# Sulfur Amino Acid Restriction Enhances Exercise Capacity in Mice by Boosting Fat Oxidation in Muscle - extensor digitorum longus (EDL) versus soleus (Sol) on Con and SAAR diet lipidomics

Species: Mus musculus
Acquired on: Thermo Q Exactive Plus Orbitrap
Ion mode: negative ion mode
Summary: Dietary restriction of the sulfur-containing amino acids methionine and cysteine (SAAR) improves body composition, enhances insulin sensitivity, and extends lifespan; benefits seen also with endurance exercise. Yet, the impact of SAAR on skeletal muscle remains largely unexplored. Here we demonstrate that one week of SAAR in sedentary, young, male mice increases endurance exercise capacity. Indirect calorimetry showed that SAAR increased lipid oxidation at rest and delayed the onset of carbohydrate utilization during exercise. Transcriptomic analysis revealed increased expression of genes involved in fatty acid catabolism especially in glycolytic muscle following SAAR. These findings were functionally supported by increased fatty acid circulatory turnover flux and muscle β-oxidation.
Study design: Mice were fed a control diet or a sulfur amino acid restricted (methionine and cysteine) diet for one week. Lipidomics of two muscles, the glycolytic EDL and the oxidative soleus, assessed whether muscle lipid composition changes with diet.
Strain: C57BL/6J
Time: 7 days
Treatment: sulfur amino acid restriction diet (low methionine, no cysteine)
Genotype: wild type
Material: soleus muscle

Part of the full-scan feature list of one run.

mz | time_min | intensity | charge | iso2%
979.845 | 10.47 | 3.2e5 | 1 | 25
631.474 | 10.47 | 3.0e5 | 1 | -
341.306 | 10.47 | 2.6e5 | - | -
605.457 | 10.47 | 2.3e5 | - | -
205.160 | 10.47 | 2.1e5 | - | -
435.384 | 10.47 | 2.1e5 | - | -
961.568 | 10.47 | 1.9e5 | 1 | -
559.474 | 10.47 | 1.7e5 | - | -
653.456 | 10.47 | 1.7e5 | - | -
872.566 | 10.47 | 1.7e5 | - | -
377.306 | 10.47 | 1.7e5 | - | -
433.332 | 10.49 | 8.8e5 | 1 | -
732.294 | 10.49 | 7.1e5 | 1 | -
836.509 | 10.49 | 4.9e5 | 1 | -
583.474 | 10.49 | 3.8e5 | 1 | -
259.816 | 10.49 | 3.3e5 | - | -
221.842 | 10.49 | 3.0e5 | - | -
339.233 | 10.49 | 1.8e5 | - | -
295.264 | 10.52 | 7.9e5 | 1 | -
482.068 | 10.52 | 4.1e5 | 1 | 60
355.322 | 10.52 | 3.1e5 | - | -
584.454 | 10.52 | 1.6e5 | - | -
709.469 | 10.54 | 5.6e5 | 1 | -
315.233 | 10.56 | 1.4e6 | 1 | -
661.469 | 10.56 | 1.3e6 | 1 | 15
467.410 | 10.56 | 6.4e5 | 1 | -
683.454 | 10.56 | 1.6e5 | - | -
427.234 | 10.59 | 8.6e5 | 1 | -
506.093 | 10.59 | 2.3e5 | - | -
770.663 | 10.59 | 2.0e5 | 1 | -
697.469 | 10.59 | 1.9e5 | - | -
767.688 | 10.59 | 1.9e5 | 1 | -
508.090 | 10.59 | 1.8e5 | - | -
651.485 | 10.59 | 1.6e5 | - | -
471.260 | 10.59 | 1.5e5 | - | -
861.501 | 10.61 | 1.0e6 | 1 | 15
669.458 | 10.61 | 7.3e5 | 1 | -
637.470 | 10.61 | 3.5e5 | 1 | -
864.476 | 10.61 | 1.8e5 | - | -
381.468 | 10.61 | 1.8e5 | - | -
649.469 | 10.61 | 1.7e5 | 1 | -
819.635 | 10.61 | 1.6e5 | 1 | -
341.270 | 10.63 | 1.3e6 | 1 | -
791.451 | 10.63 | 1.1e6 | 1 | 46
755.475 | 10.63 | 1.0e6 | 1 | 14
818.468 | 10.63 | 9.3e5 | 1 | 13
220.147 | 10.63 | 9.1e5 | 1 | -
581.479 | 10.63 | 5.2e5 | 1 | -
551.468 | 10.63 | 4.8e5 | 1 | -
383.353 | 10.63 | 3.5e5 | 1 | -
920.566 | 10.63 | 2.7e5 | 1 | -
670.409 | 10.63 | 2.2e5 | - | -
750.305 | 10.65 | 1.2e6 | 1 | -
790.632 | 10.65 | 1.2e6 | 1 | 14
787.657 | 10.65 | 1.1e6 | 1 | 17
303.068 | 10.65 | 7.4e5 | - | -
665.500 | 10.65 | 4.2e5 | 1 | -
415.322 | 10.65 | 3.0e5 | - | -
614.464 | 10.65 | 1.8e5 | - | -
887.619 | 10.65 | 1.7e5 | 1 | -
830.519 | 10.65 | 1.6e5 | - | -
554.487 | 10.65 | 1.6e5 | - | -
915.458 | 10.65 | 1.5e5 | - | -
876.597 | 10.65 | 1.5e5 | - | -
589.447 | 10.68 | 5.2e5 | 1 | -
341.248 | 10.68 | 2.8e5 | - | -
643.437 | 10.68 | 1.8e5 | 1 | -
378.205 | 10.68 | 1.8e5 | - | -
523.473 | 10.70 | 7.2e5 | 1 | -
477.359 | 10.70 | 4.4e5 | 1 | -
949.604 | 10.70 | 2.6e5 | 1 | -
766.614 | 10.70 | 1.8e5 | - | -
425.364 | 10.70 | 1.7e5 | - | -
869.468 | 10.70 | 1.6e5 | - | -
414.182 | 10.70 | 1.5e5 | - | -
371.220 | 10.70 | 1.4e5 | - | -
699.190 | 10.72 | 9.0e5 | 1 | 68
467.239 | 10.72 | 6.0e5 | 1 | -
994.522 | 10.72 | 4.4e5 | 1 | -
553.484 | 10.72 | 4.3e5 | - | -
978.527 | 10.72 | 2.8e5 | - | -
708.013 | 10.72 | 2.8e5 | - | -
511.400 | 10.72 | 2.6e5 | 1 | -
586.469 | 10.72 | 2.3e5 | - | -
999.560 | 10.72 | 2.2e5 | - | -
502.297 | 10.72 | 1.9e5 | - | -
892.592 | 10.72 | 1.5e5 | - | -
579.499 | 10.72 | 1.5e5 | - | -
728.258 | 10.72 | 1.4e5 | - | -
607.474 | 10.75 | 1.1e6 | 1 | 26
753.280 | 10.75 | 6.4e5 | 1 | -
519.312 | 10.75 | 6.2e5 | 1 | -
711.458 | 10.75 | 5.2e5 | 1 | -
441.267 | 10.75 | 4.8e5 | 1 | -
361.192 | 10.75 | 4.8e5 | 1 | 34
955.677 | 10.75 | 3.9e5 | 1 | -
388.210 | 10.75 | 3.7e5 | - | -
587.505 | 10.75 | 3.4e5 | 1 | -
532.213 | 10.75 | 3.1e5 | 1 | -
633.489 | 10.75 | 3.0e5 | - | -
416.317 | 10.75 | 2.9e5 | - | -
737.285 | 10.75 | 2.7e5 | - | -
721.579 | 10.75 | 2.7e5 | 1 | -
483.314 | 10.75 | 2.6e5 | - | -
524.085 | 10.75 | 2.6e5 | - | -
365.268 | 10.75 | 2.2e5 | - | -
655.471 | 10.75 | 2.0e5 | - | -
477.197 | 10.75 | 1.9e5 | - | -
411.252 | 10.75 | 1.7e5 | - | -
469.332 | 10.75 | 1.6e5 | - | -
443.228 | 10.75 | 1.6e5 | - | -
481.113 | 10.75 | 1.4e5 | - | -
399.221 | 10.77 | 1.1e6 | 1 | -
415.216 | 10.77 | 3.0e5 | - | -
439.379 | 10.77 | 2.8e5 | - | -
976.512 | 10.77 | 2.6e5 | - | -
389.306 | 10.77 | 2.5e5 | - | -
443.195 | 10.77 | 1.6e5 | - | -
526.082 | 10.77 | 1.6e5 | - | -
848.567 | 10.79 | 1.4e6 | - | -
303.405 | 10.79 | 1.2e6 | 1 | -
626.271 | 10.79 | 3.2e5 | - | -
732.338 | 10.79 | 2.3e5 | - | -
832.567 | 10.79 | 1.8e5 | - | -
924.597 | 10.79 | 1.7e5 | - | -
779.506 | 10.79 | 1.4e5 | - | -
468.068 | 10.82 | 5.6e5 | - | -
307.264 | 10.82 | 2.6e5 | - | -
983.876 | 10.84 | 6.1e5 | 1 | 23
488.153 | 10.84 | 4.1e5 | - | -
961.566 | 10.84 | 4.1e5 | - | -
490.148 | 10.84 | 3.6e5 | - | -
393.278 | 10.84 | 3.5e5 | - | -
475.234 | 10.84 | 2.7e5 | - | -
258.250 | 10.84 | 2.7e5 | - | -
859.677 | 10.84 | 2.6e5 | - | -
309.280 | 10.84 | 2.5e5 | - | -
595.494 | 10.84 | 2.4e5 | - | -
613.541 | 10.86 | 1.3e6 | 1 | -
663.458 | 10.86 | 8.9e5 | 1 | -
223.885 | 10.86 | 7.8e5 | - | -
325.275 | 10.86 | 6.9e5 | 1 | -
762.634 | 10.86 | 6.8e5 | - | -
726.260 | 10.86 | 5.1e5 | 1 | -
946.524 | 10.86 | 5.0e5 | - | -
367.285 | 10.86 | 4.6e5 | - | -
411.348 | 10.86 | 4.4e5 | - | -
409.311 | 10.86 | 4.4e5 | 1 | -
930.528 | 10.86 | 4.0e5 | - | -
965.759 | 10.86 | 3.7e5 | - | -
522.460 | 10.86 | 3.1e5 | - | -
223.850 | 10.86 | 2.5e5 | - | -
977.562 | 10.86 | 1.7e5 | - | -
941.681 | 10.86 | 1.7e5 | - | -
935.875 | 10.89 | 1.1e6 | 1 | 31
636.338 | 10.89 | 9.0e5 | 1 | 78
472.298 | 10.89 | 8.6e5 | - | -
381.338 | 10.89 | 8.0e5 | - | -
481.426 | 10.89 | 6.5e5 | 1 | -
255.624 | 10.89 | 6.5e5 | - | -
484.213 | 10.89 | 6.5e5 | 1 | -
309.174 | 10.89 | 6.0e5 | - | -
431.112 | 10.89 | 5.6e5 | - | -
991.578 | 10.89 | 4.9e5 | 1 | -
811.677 | 10.89 | 4.9e5 | 1 | -
351.221 | 10.89 | 4.7e5 | - | -
427.114 | 10.89 | 4.2e5 | - | -
399.311 | 10.89 | 3.8e5 | - | -
353.306 | 10.89 | 3.8e5 | - | -
631.421 | 10.89 | 3.6e5 | - | -
818.498 | 10.89 | 3.4e5 | - | -
671.415 | 10.89 | 2.0e5 | - | -
243.937 | 10.89 | 1.9e5 | - | -
466.213 | 10.89 | 1.9e5 | - | -
673.469 | 10.89 | 1.8e5 | - | -
369.337 | 10.89 | 1.6e5 | - | -
293.176 | 10.91 | 1.2e6 | - | -
414.079 | 10.91 | 9.4e5 | - | -
433.113 | 10.91 | 8.7e5 | 1 | 47
269.212 | 10.91 | 7.9e5 | - | -
219.855 | 10.91 | 7.8e5 | - | -
440.119 | 10.91 | 7.2e5 | 1 | 80
697.461 | 10.91 | 6.1e5 | 1 | -
473.282 | 10.91 | 5.3e5 | - | -
476.085 | 10.91 | 4.8e5 | - | -
485.311 | 10.91 | 4.6e5 | - | -
254.840 | 10.91 | 4.4e5 | - | -
254.585 | 10.91 | 4.2e5 | - | -
255.494 | 10.91 | 3.6e5 | - | -
928.512 | 10.91 | 3.6e5 | 1 | -
391.321 | 10.91 | 3.6e5 | - | -
678.981 | 10.91 | 3.2e5 | - | -
454.333 | 10.91 | 3.1e5 | - | -
353.200 | 10.91 | 1.9e5 | - | -
649.541 | 10.91 | 1.8e5 | - | -
374.306 | 10.91 | 1.5e5 | - | -
685.396 | 10.93 | 8.9e5 | 1 | -
221.852 | 10.93 | 7.8e5 | - | -
732.294 | 10.93 | 6.6e5 | 1 | -
254.844 | 10.93 | 5.6e5 | - | -
430.113 | 10.93 | 5.1e5 | - | -
521.457 | 10.93 | 5.0e5 | - | -
353.210 | 10.93 | 4.9e5 | - | -
432.114 | 10.93 | 4.1e5 | - | -
997.764 | 10.93 | 3.9e5 | - | -
516.311 | 10.93 | 3.6e5 | - | -
893.679 | 10.93 | 3.4e5 | - | -
960.559 | 10.93 | 3.2e5 | - | -
398.108 | 10.93 | 3.2e5 | - | -
309.101 | 10.93 | 3.0e5 | - | -
429.112 | 10.93 | 2.9e5 | - | -
339.209 | 10.93 | 2.1e5 | - | -
565.484 | 10.93 | 1.8e5 | - | -
627.414 | 10.93 | 1.6e5 | - | -
681.531 | 10.93 | 1.5e5 | - | -
337.433 | 10.93 | 1.5e5 | - | -
640.480 | 10.93 | 1.4e5 | - | -
451.416 | 10.96 | 1.0e6 | 1 | -
616.461 | 10.96 | 6.9e5 | - | -
422.065 | 10.96 | 5.8e5 | - | -
981.549 | 10.96 | 5.6e5 | 1 | -
501.242 | 10.96 | 3.8e5 | - | -
236.105 | 10.96 | 3.8e5 | - | -
429.194 | 10.96 | 2.9e5 | - | -
733.566 | 10.96 | 2.8e5 | - | -
978.567 | 10.96 | 2.2e5 | - | -
699.600 | 10.96 | 2.0e5 | - | -
419.239 | 10.98 | 1.4e6 | - | -
855.523 | 10.98 | 3.1e5 | 1 | -
751.576 | 10.98 | 2.3e5 | - | -
700.604 | 10.98 | 2.2e5 | - | -
963.582 | 10.98 | 2.2e5 | - | -
339.291 | 10.98 | 2.1e5 | - | -
931.531 | 10.98 | 2.0e5 | - | -
734.310 | 11.00 | 9.7e5 | 1 | -
849.569 | 11.00 | 6.1e5 | - | -
839.619 | 11.00 | 4.7e5 | 1 | -
940.592 | 11.00 | 2.4e5 | 1 | -
758.615 | 11.00 | 2.1e5 | - | -
788.660 | 11.00 | 2.0e5 | - | -
280.236 | 11.00 | 1.9e5 | - | -
403.322 | 11.00 | 1.9e5 | - | -
639.521 | 11.00 | 1.7e5 | - | -
293.248 | 11.00 | 1.6e5 | - | -
340.211 | 11.00 | 1.5e5 | - | -
242.176 | 11.00 | 1.5e5 | - | -
791.636 | 11.00 | 1.5e5 | - | -
859.588 | 11.03 | 1.2e6 | 1 | 19
330.252 | 11.03 | 5.4e5 | - | -
874.582 | 11.03 | 3.4e5 | - | -
539.468 | 11.03 | 3.3e5 | 1 | -
757.611 | 11.03 | 2.7e5 | - | -
667.552 | 11.03 | 2.3e5 | - | -
309.280 | 11.03 | 2.2e5 | - | -
250.146 | 11.03 | 2.1e5 | - | -
880.571 | 11.05 | 7.9e5 | 1 | 20
579.500 | 11.05 | 2.6e5 | 1 | -
321.280 | 11.05 | 2.5e5 | - | -
379.283 | 11.05 | 2.3e5 | - | -
736.457 | 11.05 | 1.8e5 | - | -
813.598 | 11.05 | 1.8e5 | - | -
637.542 | 11.05 | 1.7e5 | - | -
213.150 | 11.05 | 1.7e5 | - | -
475.343 | 11.05 | 1.7e5 | - | -
524.477 | 11.05 | 1.5e5 | - | -
897.569 | 11.07 | 1.3e6 | 1 | 12
255.368 | 11.07 | 6.5e5 | - | -
435.384 | 11.07 | 6.4e5 | 1 | -
878.556 | 11.07 | 4.3e5 | 1 | -
551.338 | 11.07 | 3.7e5 | 1 | -
897.478 | 11.07 | 3.0e5 | 1 | -
459.327 | 11.07 | 2.1e5 | - | -
393.337 | 11.07 | 1.7e5 | - | -
493.426 | 11.07 | 1.6e5 | - | -
471.332 | 11.07 | 1.6e5 | - | -
485.231 | 11.10 | 3.6e5 | 1 | 32
956.587 | 11.10 | 3.4e5 | 1 | 30
567.499 | 11.10 | 2.8e5 | 1 | -
791.451 | 11.10 | 2.8e5 | - | -
743.488 | 11.10 | 2.1e5 | 1 | -
832.570 | 11.10 | 2.0e5 | 1 | -
549.489 | 11.10 | 1.7e5 | 1 | -
540.505 | 11.10 | 1.6e5 | - | -
449.255 | 11.12 | 7.4e5 | 1 | -
457.369 | 11.12 | 6.2e5 | 1 | -
467.447 | 11.12 | 4.3e5 | 1 | -
541.501 | 11.12 | 3.8e5 | 1 | -
827.428 | 11.12 | 3.1e5 | 1 | 64
830.556 | 11.12 | 2.6e5 | 1 | -
327.290 | 11.12 | 2.3e5 | - | -
791.488 | 11.12 | 1.5e5 | 1 | -
626.272 | 11.14 | 1.0e6 | 1 | -
838.524 | 11.14 | 4.8e5 | 1 | -
537.489 | 11.14 | 4.4e5 | 1 | -
872.566 | 11.14 | 4.2e5 | 1 | -
493.346 | 11.14 | 4.0e5 | 1 | 33
395.353 | 11.14 | 3.6e5 | 1 | -
854.448 | 11.14 | 2.3e5 | 1 | 38
600.485 | 11.14 | 1.8e5 | - | -
737.285 | 11.14 | 1.6e5 | - | -
345.282 | 11.17 | 8.9e5 | 1 | -
567.518 | 11.17 | 7.2e5 | 1 | -
385.186 | 11.17 | 3.2e5 | 1 | -
924.597 | 11.17 | 3.1e5 | 1 | -
617.382 | 11.17 | 2.9e5 | 1 | -
502.346 | 11.17 | 2.8e5 | - | -
981.860 | 11.17 | 2.7e5 | 1 | -
529.365 | 11.17 | 2.7e5 | - | -
399.215 | 11.17 | 2.6e5 | - | -
445.255 | 11.17 | 2.3e5 | - | -
590.362 | 11.17 | 2.3e5 | - | -
344.286 | 11.17 | 2.2e5 | - | -
566.521 | 11.17 | 2.1e5 | - | -
444.087 | 11.17 | 1.8e5 | - | -
341.179 | 11.17 | 1.6e5 | - | -
753.280 | 11.17 | 1.6e5 | - | -
466.369 | 11.19 | 1.2e6 | 1 | 8
387.163 | 11.19 | 5.3e5 | 1 | 100
563.505 | 11.19 | 4.0e5 | 1 | -
511.274 | 11.19 | 2.7e5 | - | -
442.090 | 11.19 | 2.3e5 | - | -
554.386 | 11.19 | 2.2e5 | 1 | -
263.950 | 11.19 | 2.1e5 | - | -
922.581 | 11.19 | 2.1e5 | 1 | -
651.557 | 11.19 | 1.5e5 | - | -
282.401 | 11.19 | 1.4e5 | - | -
794.498 | 11.21 | 8.9e5 | 1 | -
351.187 | 11.21 | 8.7e5 | 1 | 57
355.265 | 11.21 | 4.7e5 | 1 | -
638.441 | 11.21 | 4.0e5 | 1 | -
399.252 | 11.21 | 2.6e5 | - | -
527.395 | 11.21 | 1.8e5 | - | -
391.157 | 11.21 | 1.7e5 | - | -
750.554 | 11.21 | 1.6e5 | - | -
547.472 | 11.21 | 1.6e5 | - | -
609.510 | 11.24 | 2.1e5 | - | -
551.504 | 11.24 | 2.1e5 | - | -
615.443 | 11.24 | 2.1e5 | 1 | -
463.319 | 11.24 | 1.8e5 | - | -
291.989 | 11.24 | 1.6e5 | - | -
455.353 | 11.26 | 2.9e5 | 1 | -
269.105 | 11.26 | 2.8e5 | - | -
292.025 | 11.26 | 2.6e5 | - | -
555.517 | 11.26 | 2.2e5 | 1 | -
655.422 | 11.28 | 5.8e5 | 1 | -
463.416 | 11.28 | 5.1e5 | 1 | -
605.406 | 11.28 | 3.0e5 | 1 | -
310.275 | 11.28 | 2.9e5 | - | -
818.535 | 11.28 | 2.7e5 | 1 | -
983.566 | 11.28 | 2.2e5 | 1 | 47
468.089 | 11.31 | 5.4e5 | 1 | 53
418.296 | 11.31 | 4.2e5 | 1 | -
223.029 | 11.31 | 1.8e5 | - | -
453.337 | 11.31 | 1.5e5 | - | -
776.488 | 11.33 | 2.8e5 | 1 | -
822.529 | 11.35 | 6.8e5 | 1 | 17
501.408 | 11.35 | 5.2e5 | 1 | 34
528.427 | 11.35 | 3.9e5 | 1 | -
232.976 | 11.35 | 2.6e5 | - | -
628.271 | 11.35 | 1.4e5 | - | -
547.435 | 11.38 | 1.9e5 | - | -
418.333 | 11.38 | 1.5e5 | - | -
865.503 | 11.40 | 1.3e6 | 1 | 16
535.473 | 11.40 | 9.4e5 | 1 | -
323.296 | 11.40 | 9.0e5 | 1 | -
769.503 | 11.40 | 8.1e5 | 1 | 19
626.272 | 11.42 | 9.5e5 | 1 | -
820.513 | 11.42 | 6.8e5 | 1 | -
389.270 | 11.42 | 5.6e5 | 1 | -
481.463 | 11.42 | 3.5e5 | 1 | -
850.581 | 11.42 | 3.3e5 | 1 | -
598.469 | 11.42 | 2.7e5 | - | -
793.504 | 11.42 | 2.5e5 | - | -
509.421 | 11.42 | 1.9e5 | 1 | -
465.009 | 11.42 | 1.7e5 | - | -
425.364 | 11.42 | 1.6e5 | - | -
628.568 | 11.42 | 1.6e5 | 1 | -
427.322 | 11.42 | 1.6e5 | - | -
355.286 | 11.45 | 9.9e5 | 1 | -
841.504 | 11.45 | 2.0e5 | 1 | -
496.973 | 11.45 | 1.5e5 | - | -
255.822 | 11.47 | 9.7e5 | - | -
539.504 | 11.47 | 7.2e5 | 1 | -
969.860 | 11.47 | 5.9e5 | 1 | 24
433.255 | 11.47 | 3.6e5 | 1 | -
430.090 | 11.47 | 3.6e5 | - | -
593.515 | 11.47 | 3.5e5 | 1 | -
561.487 | 11.47 | 3.4e5 | 1 | -
312.299 | 11.47 | 3.2e5 | - | -
908.602 | 11.47 | 3.2e5 | 1 | -
432.087 | 11.47 | 2.9e5 | - | -
463.012 | 11.47 | 2.1e5 | - | -
327.207 | 11.47 | 1.4e5 | - | -
975.546 | 11.49 | 1.6e5 | - | -
257.819 | 11.52 | 9.6e5 | - | -
466.073 | 11.52 | 5.6e5 | 1 | 58
219.845 | 11.52 | 5.0e5 | - | -
607.422 | 11.52 | 1.9e5 | 1 | -
802.503 | 11.52 | 1.9e5 | 1 | -
782.498 | 11.52 | 1.8e5 | 1 | -
